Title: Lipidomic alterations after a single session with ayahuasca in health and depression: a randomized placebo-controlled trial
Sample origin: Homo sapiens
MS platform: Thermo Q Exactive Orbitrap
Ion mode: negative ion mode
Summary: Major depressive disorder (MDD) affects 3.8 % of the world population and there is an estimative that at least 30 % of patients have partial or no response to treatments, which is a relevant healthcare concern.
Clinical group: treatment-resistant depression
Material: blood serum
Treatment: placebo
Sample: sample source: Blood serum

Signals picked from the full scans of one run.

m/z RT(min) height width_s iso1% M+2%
301.2174 1.93 2.0e5 5 - -
283.0286 1.93 1.0e5 18 - -
300.0095 1.93 9.8e4 18 - -
327.0005 1.93 9.1e4 10 - -
638.8591 1.93 8.5e4 5 - -
426.9334 1.93 8.5e4 4 - -
337.2361 1.93 6.8e4 13 - -
313.2386 1.93 6.6e4 10 - -
137.0356 1.93 6.5e4 19 - -
140.9712 1.94 3.3e5 6 - -
194.9398 1.94 1.7e5 16 - -
416.8838 1.94 8.1e4 23 - -
239.0960 1.94 7.2e4 5 - -
183.0047 1.94 7.1e4 22 - -
113.0245 1.94 6.8e4 68 - -
374.9199 1.94 6.7e4 8 - -
464.9177 1.94 6.2e4 4 - -
314.9820 1.96 1.2e5 23 - -
231.1754 1.96 1.0e5 7 - -
398.9273 1.96 7.5e4 23 - -
176.9837 1.96 6.7e4 75 - -
144.0277 1.97 1.9e5 13 - -
230.0282 1.97 1.3e5 11 - -
456.8431 1.97 7.3e4 33 - -
232.0615 1.98 6.5e4 8 - -
371.1702 2.01 6.5e4 47 - -
319.0339 2.02 7.7e4 5 - -
169.1234 2.02 6.1e4 27 - -
247.1703 2.03 1.0e5 5 - -
172.9656 2.03 9.2e4 65 - -
163.0764 2.03 6.1e4 16 - -
173.0455 2.04 6.8e4 25 - -
376.8911 2.05 1.2e5 43 - -
172.9501 2.05 7.8e4 13 - -
235.9208 2.05 6.8e4 13 - -
442.2647 2.07 6.2e4 16 - -
215.1652 2.08 6.7e4 24 - -
301.1657 2.08 6.6e4 5 - -
436.8580 2.09 1.0e5 21 - -
253.1444 2.09 7.6e4 98 - -
